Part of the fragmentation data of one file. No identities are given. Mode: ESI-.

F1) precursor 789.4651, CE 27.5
310.2102:5
309.2070:66
291.1965:22
253.0927:27
227.1295:3
212.1367:7
211.1333:100
209.1175:5
197.1177:14
193.1230:3
183.1383:9
171.1015:8
101.0232:5
96.9589:24
89.0231:4
85.0282:3
71.0125:7
59.0125:8

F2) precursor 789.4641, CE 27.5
310.2108:6
309.2070:56
291.1965:15
253.0927:30
212.1368:5
211.1334:100
199.1329:4
197.1178:35
183.1385:8
171.1017:4
111.0805:6
101.0232:6
96.9589:14
89.0232:4
71.0125:7
59.0125:7

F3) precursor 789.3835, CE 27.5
789.3741:84
753.4069:33
461.2027:18
327.2169:26
309.2075:36
293.2118:14
291.1963:21
253.0921:14
225.1128:52
209.1175:17
207.1022:26
197.1176:21
171.1017:48
101.0230:15
96.9589:65
89.0231:37
88.9867:100
80.9639:30
78.9578:27
71.0125:55
61.9870:51
59.0125:14

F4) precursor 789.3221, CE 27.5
96.9589:100

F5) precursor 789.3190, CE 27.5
789.3199:10
584.2797:7
583.2764:74
307.1035:21
276.1688:6
275.1654:100
257.1544:7
245.1549:11
163.0604:19
148.0522:9
136.0523:8
135.0443:52
125.0235:22
122.0363:10
119.0344:8
103.0390:15
101.0233:25
89.0232:18
85.0283:15
73.0282:13
71.0126:32
59.0126:41

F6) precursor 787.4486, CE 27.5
309.2069:53
307.1921:5
291.1965:23
253.0928:18
235.0819:7
227.1285:13
225.1127:6
211.1335:7
210.1215:7
209.1178:100
201.1128:7
197.1178:27
171.1022:22
169.1227:12
163.1118:6
96.9588:9
87.0074:9
78.9579:7
71.0126:26
69.8867:6
61.9870:6
59.0126:14

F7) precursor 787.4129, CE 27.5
759.4120:7
741.4059:12
527.2880:8
405.2123:10
310.2108:7
309.2068:71
291.1966:27
289.1811:8
253.0924:24
235.0821:19
225.1123:10
209.1177:35
207.1019:7
201.1121:8
197.1177:37
171.1018:58
169.1225:100
101.0233:8
87.0076:9
78.9578:8
71.0125:41
59.0125:20

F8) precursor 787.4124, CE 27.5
787.4118:100
327.2178:17
325.2021:7
253.0926:8
229.1442:5
225.1128:9
211.1335:11
209.1177:12
198.1213:6
197.1176:87
179.1070:8
171.1017:36
136.0394:17
125.0959:7
101.0232:8
97.0282:5
96.9589:25
92.0494:7
89.0233:6
85.0282:11
71.0125:10
59.0125:10

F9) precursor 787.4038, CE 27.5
787.3961:100
459.2259:16
309.2059:38
293.2134:14
291.1963:12
253.0936:14
225.0070:18
223.1339:45
209.1181:16
197.1180:18
171.1019:31
164.9851:12
152.9949:18
94.9797:13
87.0076:11
80.9638:62
79.9561:19
78.9577:49
75.0075:18
71.0126:29
61.9870:30
59.0125:29

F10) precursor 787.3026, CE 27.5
787.3038:10
607.2400:17
133.0496:100
101.0232:4
89.0232:7
75.0074:13
72.9918:13
71.0125:8
59.0125:13

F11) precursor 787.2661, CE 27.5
385.1141:10
224.0636:4
223.0606:100
208.0370:28
193.0134:7
179.0706:18
164.0469:42
152.0104:4
149.0234:39
121.0284:4

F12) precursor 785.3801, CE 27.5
289.1803:5
277.2170:12
227.0015:4
225.0071:22
164.9854:15
152.9851:7
148.9905:8
134.9746:7
125.0236:4
106.9796:4
97.0284:4
94.9795:24
87.0073:4
85.0282:5
82.9596:13
80.9639:100
79.9561:18
78.9846:9
78.9578:5
71.0125:12
61.9870:9
59.0125:6

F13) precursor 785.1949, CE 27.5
742.2063:15
741.2034:100
647.1619:31
391.0808:10
390.0744:60
361.0714:15
356.1330:13
355.1297:16
333.0768:55
297.0403:90
296.0326:32
295.0251:10
269.0456:25
268.0369:9
267.0297:41
241.0501:18
239.0349:9
227.0342:18
225.0551:15
199.0394:32
197.0602:13
93.0333:9

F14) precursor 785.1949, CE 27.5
742.2063:15
741.2034:100
647.1619:31
391.0808:10
390.0744:60
361.0714:15
356.1330:13
355.1297:16
333.0768:55
297.0403:90
296.0326:32
295.0251:10
269.0456:25
268.0369:9
267.0297:41
241.0501:18
239.0349:9
227.0342:18
225.0551:15
199.0394:32
197.0602:13
93.0333:9

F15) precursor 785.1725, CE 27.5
401.0875:10
313.0715:5
209.0449:64
122.0318:3
121.0284:100

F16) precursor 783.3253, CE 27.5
598.2561:4
520.2089:8
488.1822:5
340.1384:7
339.1350:56
307.1086:4
287.1123:6
286.1086:85
190.0502:14
180.0659:29
158.0240:3
152.0710:7
149.0795:4
148.0759:100
138.0553:4
136.0759:23
134.0603:3
132.0446:5
120.0809:6
94.0287:16
93.0334:39

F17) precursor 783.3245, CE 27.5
783.3247:8
677.2783:4
645.2566:3
614.2505:8
409.1760:3
367.1662:8
356.1335:9
355.1298:100
303.1350:4
270.1131:10
261.1241:4
226.1232:26
190.0502:22
164.0709:7
158.0240:5
152.0708:22
138.0550:8
122.0602:10
120.0807:28
96.0443:7
94.0286:16
93.0333:8

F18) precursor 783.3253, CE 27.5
783.3254:27
751.2984:11
723.3032:13
520.2086:10
488.1831:11
448.1875:58
402.1823:19
355.1297:48
279.1136:15
271.1086:13
251.1189:12
239.1184:23
238.1107:12
237.1030:14
226.1234:18
223.0871:16
190.0501:17
152.0707:100
138.0551:11
122.0600:44
120.0808:20
94.0286:29

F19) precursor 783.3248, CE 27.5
677.2816:17
659.2709:15
645.2560:19
627.2450:11
617.2601:11
615.2546:13
614.2504:83
583.2274:10
582.2241:69
538.2333:14
373.1555:11
355.1296:43
331.1443:11
279.1137:34
226.1231:14
190.0498:15
152.0708:100
138.0551:15
122.0601:44
120.0808:34
94.0287:30
93.0333:36

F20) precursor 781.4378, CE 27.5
721.4167:19
461.2016:6
443.1938:5
278.2204:7
277.2170:100
243.1233:8
225.1126:54
225.0070:8
207.1019:24
181.1225:8
164.9852:4
163.1119:4
99.0075:7
97.0282:4
94.9796:5
80.9639:21
79.9559:4
71.0125:6
59.0125:12

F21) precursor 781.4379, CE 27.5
722.4184:4
721.4163:18
461.2026:6
443.1904:4
278.2202:9
277.2170:100
243.1237:6
235.0813:3
225.1126:52
225.0071:7
207.1020:27
181.1225:9
164.9853:4
163.1119:5
101.0231:4
99.0074:8
97.0282:5
94.9796:6
80.9639:24
79.9560:4
71.0125:7
59.0125:13

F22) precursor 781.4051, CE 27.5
781.4053:100
255.2329:7
241.0120:4
225.0071:26
209.1176:7
164.9854:15
152.9852:6
148.9904:6
134.9747:5
125.0236:3
122.9748:4
106.9800:4
101.0231:3
94.9796:17
87.0073:3
85.0282:3
80.9639:79
79.9560:15
78.9846:7
78.9577:9
71.0125:10

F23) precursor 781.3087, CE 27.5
643.2427:4
426.1746:9
425.1716:100
355.1297:25
319.1297:34
301.1193:11
287.1400:15
269.1293:25
257.1285:4
241.1341:12
239.1190:3
229.0980:8
213.1027:3
201.1023:4
190.0501:6
152.0707:5
122.0601:4
93.0334:24

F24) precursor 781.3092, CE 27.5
781.3089:64
676.2711:12
675.2667:77
644.2429:9
643.2405:47
631.2767:7
487.1744:17
443.1848:25
442.1761:12
291.1137:15
290.1060:8
279.1131:18
278.1058:47
277.0980:28
263.0823:21
262.0753:8
249.1032:17
152.0708:100
134.0600:9
122.0601:60
107.0365:9
94.0286:27

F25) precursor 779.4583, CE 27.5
459.2236:18
278.2207:4
277.2171:75
253.0926:9
235.0820:3
224.1368:4
223.1335:100
205.1225:10
195.1384:13
101.0233:3
71.0125:4
69.8849:7
59.0125:17

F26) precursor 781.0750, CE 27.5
658.1313:16
657.1285:100
453.0634:7
436.0581:6
435.0541:52
421.0357:6
420.0311:48
419.0226:7
326.9965:10
271.0615:9
229.1438:4
180.9960:6
179.9877:11
178.9799:5
171.1017:6
153.0007:4
152.0709:6
122.0601:6
101.0233:5
93.0335:5
71.0125:9
59.0125:14

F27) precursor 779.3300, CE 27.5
779.3301:9
644.2620:10
423.1930:12
356.1340:9
355.1298:100
323.1040:7
300.1241:9
287.1400:9
256.1338:23
255.1502:5
241.1108:14
226.0872:10
209.1181:10
190.0503:32
171.1018:7
164.0712:6
158.0236:6
152.0708:32
122.0601:52
120.0808:38
107.0364:5
59.0126:8

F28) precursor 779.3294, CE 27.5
642.2694:10
641.2614:58
612.2348:43
610.2379:12
609.2354:71
581.2119:15
580.2087:90
565.2473:10
487.1752:25
443.1844:21
383.1394:10
371.1404:13
291.1147:14
290.1060:10
279.1126:9
278.1057:56
277.0979:35
263.0821:20
249.1024:14
152.0707:100
122.0600:62
93.0333:10

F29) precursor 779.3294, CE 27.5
642.2667:9
641.2613:68
610.2372:12
609.2352:100
597.2725:9
580.2088:14
565.2460:13
487.1745:26
443.1848:14
442.1781:6
291.1137:12
290.1063:9
279.1120:8
278.1059:56
277.0982:26
263.0825:19
262.0746:7
249.1032:14
152.0707:73
134.0602:8
122.0601:48
107.0367:7

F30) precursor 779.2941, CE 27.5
779.2925:88
674.2518:10
673.2513:60
641.2256:19
629.2625:18
597.2347:30
557.2389:9
444.1563:10
432.1566:26
402.1460:7
392.1603:8
209.1178:9
177.0548:11
171.1020:9
152.0708:100
150.0551:10
136.0395:9
134.0601:10
122.0601:77
107.0364:12
105.0182:8
96.9588:11

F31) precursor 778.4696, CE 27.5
326.1874:8
325.1840:100
197.0271:14
183.0114:10

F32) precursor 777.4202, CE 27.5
513.3090:9
501.2332:6
293.2126:23
278.2207:8
277.2171:100
265.1442:17
253.0930:16
247.1342:19
235.0818:13
227.1286:15
225.1129:4
223.1332:5
209.1179:62
203.1435:6
201.1302:5
201.1129:32
109.0646:9
85.0280:9
78.9577:5
71.0124:5
61.9870:5
59.0124:7

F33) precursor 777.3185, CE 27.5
429.1761:13
249.1128:15
205.1227:11
179.0553:5
161.1323:4
161.0446:10
149.0444:7
143.0339:4
131.0339:4
119.0338:9
113.0232:15
101.0232:29
89.0231:21
85.0282:5
83.0126:7
73.0282:22
71.0125:31
59.0125:100

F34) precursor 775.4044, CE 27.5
775.4097:47
297.1537:30
293.2120:48
276.7818:9
253.0922:20
252.8902:9
242.2124:9
241.1754:10
227.1289:18
211.1326:13
209.1178:100
205.9732:9
183.7812:9
171.1012:21
152.9950:12
96.9589:20
86.8935:9
80.9639:24
78.9578:43
71.0126:16
61.9869:32
59.0124:22

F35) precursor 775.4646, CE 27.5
96.9589:100

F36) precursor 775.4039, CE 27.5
775.4031:13
722.4146:7
721.4170:33
695.3971:28
461.2018:10
443.1925:8
435.1875:6
278.2200:7
277.2170:100
253.0917:10
225.1128:46
207.1022:34
201.1134:11
199.0974:29
171.1018:15
109.0648:7
96.9592:5
80.9639:7
78.9578:7
71.0126:5
61.9870:7
59.0124:10

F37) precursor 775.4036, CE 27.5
775.4014:10
722.4250:8
721.4189:24
696.3988:9
695.4019:25
461.2008:8
443.1884:6
278.2204:10
277.2172:100
253.0922:11
235.0814:9
225.1127:35
207.1019:15
201.1122:5
200.2252:4
199.0966:15
171.1017:38
163.1118:5
109.0649:4
71.0125:7
61.9870:5
59.0124:13

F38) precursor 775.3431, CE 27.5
96.9589:100
78.9578:6

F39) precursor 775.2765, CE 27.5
745.2677:57
727.2534:100
715.2529:77
697.2440:45
637.2249:78
625.2231:58
619.2124:38
607.2131:88
595.2108:35
589.2019:38
577.2024:64
561.1932:78
549.1915:31
531.1824:48
501.1703:51
489.1699:30
431.1519:50
147.0443:41
135.0442:48
121.0285:93
93.0333:33
78.9578:38

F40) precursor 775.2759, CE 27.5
775.2859:16
757.2600:22
745.2650:59
727.2556:36
715.2551:34
637.2224:47
625.2225:63
591.2039:28
579.2040:35
577.2028:18
565.1998:21
561.1929:38
549.1931:62
519.1821:22
501.1718:17
489.1722:25
147.0441:23
135.0442:27
134.0366:19
121.0284:100
93.0334:20
78.9578:17

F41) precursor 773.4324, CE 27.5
328.2207:4
327.2175:60
309.2069:9
291.1970:4
253.0925:19
235.0819:8
229.1440:8
227.1283:15
211.1333:9
210.1209:5
209.1176:100
171.1018:17
163.1121:4
101.0231:4
96.9588:4
89.0232:4
85.0282:6
83.0489:5
71.0126:5
59.0125:7

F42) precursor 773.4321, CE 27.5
327.2177:8
310.2099:8
309.2070:61
291.1964:20
253.0927:29
235.0809:6
227.1286:17
225.1128:5
211.1337:9
210.1207:5
209.1177:100
201.1126:53
197.1176:30
171.1018:11
165.1276:4
163.1120:5
127.1122:5
111.0806:6
101.0228:5
83.0491:5
71.0125:10
59.0124:10

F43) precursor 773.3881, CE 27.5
773.3949:100
737.4135:44
461.2017:46
327.2168:18
295.2278:26
293.2126:66
235.0809:15
225.1126:61
209.1178:31
207.1022:35
181.1228:17
171.1016:34
169.1222:42
152.9950:21
96.9588:34
88.9867:24
85.0282:14
78.9578:80
75.0076:16
71.0125:16
61.9870:32
59.0124:18

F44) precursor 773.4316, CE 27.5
773.4261:36
463.2094:5
461.2008:4
327.2181:9
293.2125:46
275.2010:5
253.0925:15
235.0820:5
225.1125:13
223.1336:5
211.1337:6
209.1181:12
207.1021:14
201.1128:15
199.0971:10
197.1178:8
171.1018:100
152.9951:16
101.0231:4
78.9578:37
71.0125:99
59.0125:14

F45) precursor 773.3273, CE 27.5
96.9589:100
79.9561:3

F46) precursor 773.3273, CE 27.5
96.9589:100
78.9578:7

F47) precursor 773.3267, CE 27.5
96.9589:100

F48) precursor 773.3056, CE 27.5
773.3035:29
714.2283:15
453.2056:5
452.2050:39
307.0783:5
306.0768:100
288.0663:7
272.0891:9
254.0778:8
210.0877:15
209.1177:35
179.0456:10
160.0066:11
152.9946:10
143.0455:40
128.0340:41
127.0503:5
99.0551:13
86.0235:9
78.9577:27
74.0235:20
58.0284:7

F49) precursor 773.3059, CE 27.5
773.3066:23
714.2342:15
452.2051:35
381.1298:6
306.0766:100
272.0909:10
254.0785:8
210.0879:10
209.1184:38
198.1665:5
179.0458:7
160.0069:16
152.9948:15
146.0449:6
143.0453:42
135.0558:5
128.0345:50
127.0499:11
125.0350:8
99.0553:10
78.9579:19
74.0235:18

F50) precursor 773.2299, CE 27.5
563.2177:9
507.1657:26
506.1583:26
490.1595:12
489.1552:100
367.1172:8
341.1390:26
331.1545:26
327.2173:30
285.1497:14
253.0929:12
227.1284:10
211.1333:8
209.1177:50
183.0290:17
178.9977:20
173.0600:8
171.1018:9
166.0266:9
165.0184:50
96.9588:9
59.0126:12

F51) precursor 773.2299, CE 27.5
563.2151:7
507.1653:24
506.1581:25
490.1595:13
489.1554:100
474.1313:7
367.1177:7
341.1392:25
335.0192:7
331.1551:26
327.2175:17
285.1496:13
253.0930:8
227.1284:13
209.1177:34
183.0292:21
178.9979:19
166.0263:7
165.0184:43
151.0027:7
96.9589:14
59.0125:9

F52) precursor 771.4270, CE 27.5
326.1874:7
325.1841:100
197.0270:22
183.0112:5

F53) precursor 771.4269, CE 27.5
326.1874:9
325.1842:100
197.0271:23

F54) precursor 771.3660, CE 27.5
421.2073:3
305.1600:4
263.1499:14
113.0234:4
101.0233:9
85.0283:4
73.0282:4
71.0125:9
59.0125:100

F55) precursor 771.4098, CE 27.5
771.4177:80
325.1848:15
311.2197:18
309.2066:40
293.2132:49
277.2165:33
253.0924:25
225.1134:32
223.1336:40
211.1343:29
209.1184:23
207.1021:33
201.1130:32
197.1181:35
171.1020:49
152.9950:23
101.0234:17
87.0077:29
78.9578:35
71.0125:100
61.9870:15
59.0125:31

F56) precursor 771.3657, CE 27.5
421.2071:3
305.1606:4
263.1498:15
113.0235:3
101.0232:8
85.0281:4
73.0283:3
71.0126:8
59.0125:100

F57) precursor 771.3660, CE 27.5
421.2073:3
305.1600:4
263.1499:14
113.0234:4
101.0233:9
85.0283:4
73.0282:4
71.0125:9
59.0125:100

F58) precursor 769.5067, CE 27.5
692.4803:13
691.4728:24
678.5008:12
677.4970:77
676.4841:23
675.4797:43
674.4650:6
673.4659:20
595.4174:7
451.3303:9
225.1606:18
224.1764:6
89.9899:8
89.0231:13
88.9868:100
83.0490:38
81.0333:15
75.0074:6
72.9918:51
71.0124:7
60.9919:14
59.0124:10

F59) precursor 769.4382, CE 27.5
459.2237:16
328.2205:7
327.2174:80
309.2070:14
291.1965:6
289.1804:5
253.0924:26
235.0818:17
229.1438:9
224.1369:6
223.1334:100
211.1332:13
209.1175:5
205.1226:9
197.1177:7
195.1385:10
171.1017:33
101.0232:8
89.0232:5
85.0281:9
71.0125:10
59.0125:11

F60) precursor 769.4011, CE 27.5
769.4011:100
309.2071:5
307.1897:3
291.1965:4
289.1809:3
253.0929:5
241.1078:4
225.1123:6
209.1178:3
207.1013:3
198.1212:4
197.1176:95
179.1068:7
171.1018:8
161.0963:4
153.1281:3
111.0804:3
101.0231:5
89.0231:3
71.0125:9
69.0333:5
59.0125:8

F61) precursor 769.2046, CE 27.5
405.1041:17
387.0932:23
345.0824:19
199.0240:52
155.0341:16
145.0498:14
139.0026:61
137.0234:9
127.0389:30
113.0232:24
111.0076:57
109.0283:23
97.0282:9
95.0126:52
93.0332:13
87.0076:12
85.0282:73
83.0125:12
81.0332:11
71.0125:20
67.0175:9
59.0125:100

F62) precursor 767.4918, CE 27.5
89.0232:8
88.9868:100
88.0028:7
87.0075:3
60.9918:16

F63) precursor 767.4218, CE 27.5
767.4216:100
475.2168:7
309.2070:17
291.1970:8
253.0936:6
239.1285:8
223.1337:4
221.1176:5
197.1177:24
196.1416:4
195.1384:98
177.1276:16
113.0232:3
111.0806:5
101.0232:7
89.0234:8
88.9868:13
85.0281:3
72.9918:12
71.0126:7
61.9870:4
59.0125:12

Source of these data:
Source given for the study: Cucurbita moschata
MS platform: Q Exactive
Title: Reference metabolome of Cucurbita moschata, several tissues, redundant spectra removed
